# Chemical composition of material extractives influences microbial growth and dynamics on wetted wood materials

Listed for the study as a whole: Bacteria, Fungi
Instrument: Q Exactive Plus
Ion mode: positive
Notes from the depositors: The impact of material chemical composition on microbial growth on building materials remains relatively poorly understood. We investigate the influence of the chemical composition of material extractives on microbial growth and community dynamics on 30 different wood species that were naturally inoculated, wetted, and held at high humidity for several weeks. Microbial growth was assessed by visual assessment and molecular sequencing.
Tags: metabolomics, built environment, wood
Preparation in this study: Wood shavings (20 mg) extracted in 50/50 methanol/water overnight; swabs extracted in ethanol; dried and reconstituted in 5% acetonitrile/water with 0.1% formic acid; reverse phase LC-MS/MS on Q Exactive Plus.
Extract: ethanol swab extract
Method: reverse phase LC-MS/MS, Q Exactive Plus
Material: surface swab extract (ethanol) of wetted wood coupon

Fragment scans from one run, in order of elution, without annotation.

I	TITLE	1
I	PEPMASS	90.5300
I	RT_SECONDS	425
m/e	Relative intensity
56.9650	100
61.0073	9
65.0386	24
65.9253	2
70.0126	10
70.9804	3
72.0440	3
72.0809	16
72.0843	3
72.9370	32
79.0177	2

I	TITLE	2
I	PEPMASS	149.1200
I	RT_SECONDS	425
m/e	Relative intensity
59.0493	58
60.0524	2
65.0386	6
71.9292	2
72.9369	2
73.0647	100
74.0679	3
80.9926	3
84.9594	7
87.0437	5
89.9398	16
93.0332	6
93.0697	2
104.0085	14
105.0332	11
105.9629	4
112.9556	2
113.9401	5
113.9635	5
121.0283	43
122.0190	13
130.9662	22
131.0486	5
131.9508	3
132.0033	32

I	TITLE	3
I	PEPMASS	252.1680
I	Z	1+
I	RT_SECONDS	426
m/e	Relative intensity
51.9116	5
56.9651	6
59.0493	16
101.0469	6
101.0599	8
105.0331	10
119.8525	7
120.0569	100
121.0602	12
149.0234	97
150.0265	8
152.0479	9
163.0757	17
216.9077	8
222.0377	8
229.2917	8

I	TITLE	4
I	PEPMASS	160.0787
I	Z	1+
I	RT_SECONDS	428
m/e	Relative intensity
55.9345	2
56.9424	7
72.9371	15
74.0419	5
74.9525	1
75.0260	26
90.9476	2
92.0525	21
93.0367	2
96.9609	1
97.9687	24
101.0595	2
113.9636	100
114.9646	3
117.0704	2
118.0317	35
119.0318	2
127.9793	6
131.9741	2
133.0646	9
136.0424	5
141.9584	11
160.0785	2

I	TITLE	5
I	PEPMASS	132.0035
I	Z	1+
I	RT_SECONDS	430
m/e	Relative intensity
57.9349	2
69.0335	1
69.0699	1
70.0125	2
71.0490	2
72.9370	100
73.0647	15
73.9372	1
75.0260	27
78.9988	10
79.9965	5
86.0597	3
86.0963	2
86.9524	1
87.0437	8
88.0040	15
89.0018	9
90.9477	5
91.0541	2
92.0030	1
97.0093	2
105.0698	10
113.9635	67
114.0545	2
114.0918	1
115.9639	26
117.9592	12
127.9791	3

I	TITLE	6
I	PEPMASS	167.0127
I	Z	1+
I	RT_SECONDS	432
m/e	Relative intensity
59.0493	6
73.0647	16
81.0698	2
84.9596	100
85.9452	3
89.0593	2
93.0697	2
103.9552	2
105.0335	5
105.9628	15
107.0854	5
108.9612	4
111.0203	8
113.9401	4
121.1011	3
124.9564	5
125.9639	3
125.9862	3
126.9550	3
126.9718	5
137.0600	3
139.0752	1
142.9667	7
149.0233	7
149.0447	6
149.0958	3
149.1324	2
149.9526	4

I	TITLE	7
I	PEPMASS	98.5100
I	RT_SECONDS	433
m/e	Relative intensity
53.0387	1
56.9650	100
57.9351	2
60.9866	2
61.0075	29
68.9933	2
70.0126	39
70.9804	3
71.0491	14
72.9371	21
73.9373	1
74.9373	1
77.0203	2
77.9988	12
78.9984	8
79.0178	12
79.0541	17
80.9926	2
81.0698	65
82.9962	3
86.0251	1
87.0040	10
88.0042	10
90.9477	10

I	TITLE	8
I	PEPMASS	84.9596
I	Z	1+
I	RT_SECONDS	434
m/e	Relative intensity
56.9649	100
67.0164	15
67.0542	34
84.9595	28

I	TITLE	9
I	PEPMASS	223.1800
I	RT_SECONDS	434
m/e	Relative intensity
67.0543	5
69.0335	5
73.0648	2
88.0755	1
95.0490	10
97.9688	1
99.0439	1
113.9636	2
126.0185	5
129.1384	17
137.9639	3
138.9722	1
141.9586	2
148.1390	1
149.0231	100
150.0264	7
177.0544	15
179.0336	3
182.9616	2
196.0603	1
207.0286	3
223.1815	3

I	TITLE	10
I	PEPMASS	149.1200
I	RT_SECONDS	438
m/e	Relative intensity
59.0493	55
65.0385	4
72.9368	4
73.0647	100
74.0680	4
80.9923	4
84.9595	7
87.0437	4
89.9397	15
93.0334	6
93.0698	2
96.0329	2
104.0085	16
105.0332	11
105.9625	2
107.9500	2
112.9557	5
113.9400	7
113.9635	2
121.0283	40
121.0644	2
122.0191	12
122.0318	2
130.0080	1
130.9664	20
131.0491	4
131.9296	2
132.0035	38

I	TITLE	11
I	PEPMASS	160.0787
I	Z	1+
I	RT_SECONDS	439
m/e	Relative intensity
55.9345	3
56.9425	8
72.9371	15
74.0420	6
75.0260	34
89.0415	2
90.9474	2
92.0525	24
93.0366	2
96.9608	2
97.9687	26
101.0595	2
113.9635	100
114.9665	2
117.0704	3
117.9594	2
118.0317	48
119.0317	3
127.9792	5
128.9507	2
133.0647	11
136.0424	9
141.9585	12

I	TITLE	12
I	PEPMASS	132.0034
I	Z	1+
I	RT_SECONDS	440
m/e	Relative intensity
60.0443	2
67.0542	2
67.9271	1
71.0491	2
72.9370	100
73.0647	17
73.9374	2
75.0260	31
77.0229	2
78.9988	15
79.9962	9
86.0961	2
87.0439	12
88.0040	18
89.0016	7
90.9474	9
93.0361	2
105.0697	12
113.9636	72
115.0471	2
115.9639	33
116.9096	1
117.9594	18
122.0191	2
127.9790	2

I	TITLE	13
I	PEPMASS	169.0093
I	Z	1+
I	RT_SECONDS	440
m/e	Relative intensity
67.0541	7
70.9576	10
79.0540	3
81.0697	16
84.9597	5
91.0541	6
93.0697	27
95.0852	10
96.9608	41
105.0696	3
105.9626	15
107.0853	45
107.9596	16
108.9611	8
109.0282	9
109.0645	10
109.1011	20
110.0085	8
113.9636	13
114.9712	8
123.0802	7
123.1167	25
126.9718	6
128.9506	100
133.1010	21
141.0542	11
151.0384	6
151.1115	14

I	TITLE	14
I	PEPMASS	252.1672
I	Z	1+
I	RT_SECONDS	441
m/e	Relative intensity
54.0393	5
56.9647	5
57.0702	5
59.0492	9
76.0726	5
98.9842	8
105.0336	6
120.0568	100
121.0598	9
149.0230	57
152.0466	13
163.0751	9
194.9413	7
212.0365	8

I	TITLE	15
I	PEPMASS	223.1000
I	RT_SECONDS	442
m/e	Relative intensity
67.0542	6
69.0335	23
86.0599	2
95.0490	10
98.0235	3
99.0440	5
113.9636	2
123.0439	3
124.0027	2
126.0184	24
129.1384	16
137.9636	2
141.9583	3
149.0231	100
150.0265	4
151.0390	4
153.0543	2
163.9975	3
165.0175	2
168.0655	2
177.0544	14
178.0488	6
179.0336	12
182.0081	3
182.9617	2
196.0602	8
206.0444	3
207.0286	11

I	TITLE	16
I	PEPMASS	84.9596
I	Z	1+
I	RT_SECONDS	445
m/e	Relative intensity
56.9648	100
57.0702	17
67.0162	21
67.0540	79
84.9594	67

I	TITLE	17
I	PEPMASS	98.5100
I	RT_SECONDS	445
m/e	Relative intensity
56.0499	1
56.9650	100
57.0335	2
61.0074	35
68.9933	3
70.0125	40
70.9801	6
71.0491	15
71.9400	2
72.9370	28
74.9372	2
77.9986	13
78.9985	7
79.0177	13
79.0540	13
81.0697	54
82.9960	2
87.0040	13
88.0042	14
90.9476	9

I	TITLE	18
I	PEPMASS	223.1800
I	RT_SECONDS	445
m/e	Relative intensity
67.0542	6
69.0335	38
86.0600	5
95.0490	13
97.9684	3
98.0236	6
99.0438	7
123.0442	5
126.0184	35
129.1384	19
137.9638	4
139.0020	3
141.9584	4
149.0231	100
150.0266	7
150.0545	4
151.0387	6
153.0540	3
163.9974	6
168.0652	3
177.0545	12
178.0488	8
179.0336	19
182.0078	5
182.9614	3
196.0603	13
206.0448	5
207.0286	18

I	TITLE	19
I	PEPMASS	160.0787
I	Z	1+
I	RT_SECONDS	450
m/e	Relative intensity
55.9344	2
56.9424	7
72.0442	2
72.9370	15
74.0420	6
75.0260	36
89.0414	2
90.9475	2
92.0525	31
93.0367	3
95.0851	2
96.9608	2
97.9686	22
101.0595	2
106.0320	3
113.9635	100
114.9652	2
117.0713	2
118.0317	53
127.9791	6
128.9507	2
131.9741	2
133.0647	10
136.0423	10
141.9585	11
160.0784	2

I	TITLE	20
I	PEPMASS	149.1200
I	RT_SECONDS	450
m/e	Relative intensity
59.0493	58
65.0387	7
71.9290	2
73.0647	100
74.0678	4
75.0258	2
80.9924	4
84.9593	5
87.0436	4
89.9399	14
93.0332	5
93.0697	3
96.0330	4
99.0029	2
104.0086	15
105.0331	10
105.9628	4
107.9504	2
112.9556	5
113.9400	4
113.9634	4
121.0282	44
122.0191	12
122.0316	2
130.9662	21
131.0489	6
131.9505	2
132.0033	39

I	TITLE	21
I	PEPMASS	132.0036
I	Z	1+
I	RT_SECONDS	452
m/e	Relative intensity
72.9370	100
73.0646	12
73.9374	1
75.0260	25
78.9989	25
79.9967	9
83.9964	2
86.0598	2
86.0963	4
87.0440	9
88.0041	31
89.0017	11
90.9473	6
91.0542	2
93.0365	2
96.0097	1
97.0092	2
98.9610	5
100.9566	2
103.0539	2
105.0696	7
113.9635	69
114.9655	2
115.0749	1
115.9638	53
117.9592	28
127.9643	2
127.9790	2

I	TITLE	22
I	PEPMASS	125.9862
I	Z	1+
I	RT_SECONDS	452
m/e	Relative intensity
56.9649	10
67.0542	13
67.9348	21
69.0334	5
69.0696	3
71.0490	4
78.9970	4
79.0542	20
80.9926	12
81.0334	19
81.0698	47
83.0489	6
84.0443	3
84.9374	10
84.9595	100
85.0646	4
85.9453	13
89.9397	23
94.9656	3
99.0032	5
99.0801	4
107.0854	3
107.9504	3
108.9613	12
109.0283	13
109.0648	11
109.1010	23
111.0205	6

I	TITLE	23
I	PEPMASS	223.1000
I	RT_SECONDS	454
m/e	Relative intensity
67.0543	6
69.0334	5
73.0646	1
88.0754	2
95.0490	11
97.9684	2
113.9635	3
126.0184	4
129.1384	16
137.9640	4
141.9587	5
149.0231	100
150.0266	4
177.0543	14
179.0336	2
182.9617	2
196.0600	2
207.0289	2

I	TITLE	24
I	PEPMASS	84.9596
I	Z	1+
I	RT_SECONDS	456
m/e	Relative intensity
56.9649	100
61.9749	13
67.0166	17
67.0543	29
84.9597	40

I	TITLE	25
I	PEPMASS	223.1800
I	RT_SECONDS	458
m/e	Relative intensity
67.0543	5
69.0335	3
73.0647	3
88.0755	1
95.0490	10
97.9684	2
113.9635	3
126.0185	3
129.1384	16
137.9638	3
138.9719	1
141.9584	6
149.0231	100
150.0266	7
159.9457	1
177.0544	13
182.9617	3
207.0289	1
223.1800	2

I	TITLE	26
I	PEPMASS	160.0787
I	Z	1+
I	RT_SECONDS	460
m/e	Relative intensity
55.9345	2
56.9424	7
72.9370	14
74.0419	8
74.9526	2
75.0260	37
76.0253	2
89.0415	2
90.9474	2
92.0524	32
93.0364	3
95.0853	2
96.9609	1
97.9686	22
113.9635	100
114.9654	2
117.0708	2
118.0316	58
119.0313	2
127.9791	7
128.9505	1
131.9741	2
133.0646	10
136.0422	10
141.9583	12
160.0784	2

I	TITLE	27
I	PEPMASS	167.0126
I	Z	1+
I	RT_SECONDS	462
m/e	Relative intensity
59.0494	4
73.0647	14
74.0679	1
84.9373	1
84.9596	100
85.9453	4
93.0698	1
94.9653	1
103.9557	1
105.0334	2
105.9628	7
107.0853	4
108.9613	4
109.0648	1
111.0206	6
121.1010	2
124.9562	6
125.9639	4
125.9860	5
126.9554	3
126.9717	5
140.9514	1
142.9665	7
143.9672	1
149.0233	13
149.0448	2
149.1320	1

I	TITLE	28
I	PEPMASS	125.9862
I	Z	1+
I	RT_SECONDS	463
m/e	Relative intensity
55.0179	2
55.0543	3
56.9648	9
57.0337	2
60.9864	2
67.0541	15
67.9350	19
69.0334	5
69.0696	4
71.0488	3
79.0540	13
80.9926	4
81.0332	12
81.0698	45
83.0487	9
84.9374	10
84.9595	100
85.0646	5
85.9453	13
89.9397	13
99.0031	3
99.0438	4
107.0855	3
108.9613	5
109.0283	13
109.0646	14
109.1011	20
111.0204	5

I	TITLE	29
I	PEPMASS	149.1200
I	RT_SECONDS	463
m/e	Relative intensity
56.9649	2
59.0493	56
65.0385	6
71.9292	2
73.0647	100
74.0677	2
75.0261	2
80.9926	3
84.9596	2
87.0437	2
89.9396	10
91.0541	2
93.0332	4
93.0696	1
96.0329	2
104.0085	11
105.0330	10
112.9554	2
113.9400	2
113.9633	1
121.0283	42
121.0645	2
122.0192	9
122.0314	4
130.9664	17
131.0492	3
131.9512	2
132.0034	36

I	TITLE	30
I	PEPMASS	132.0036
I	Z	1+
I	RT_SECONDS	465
m/e	Relative intensity
69.0697	1
71.9400	2
72.9370	100
73.0647	14
73.9372	1
75.0261	20
78.9989	12
79.9965	6
83.9968	1
85.0646	1
86.0598	1
86.0961	2
87.0440	10
88.0041	16
89.0016	6
90.9475	9
91.0538	2
93.0365	1
97.0090	1
98.9616	2
104.0086	2
104.0714	1
105.0697	5
113.9635	66
114.9660	2
115.9639	33
117.9593	14
127.9791	3
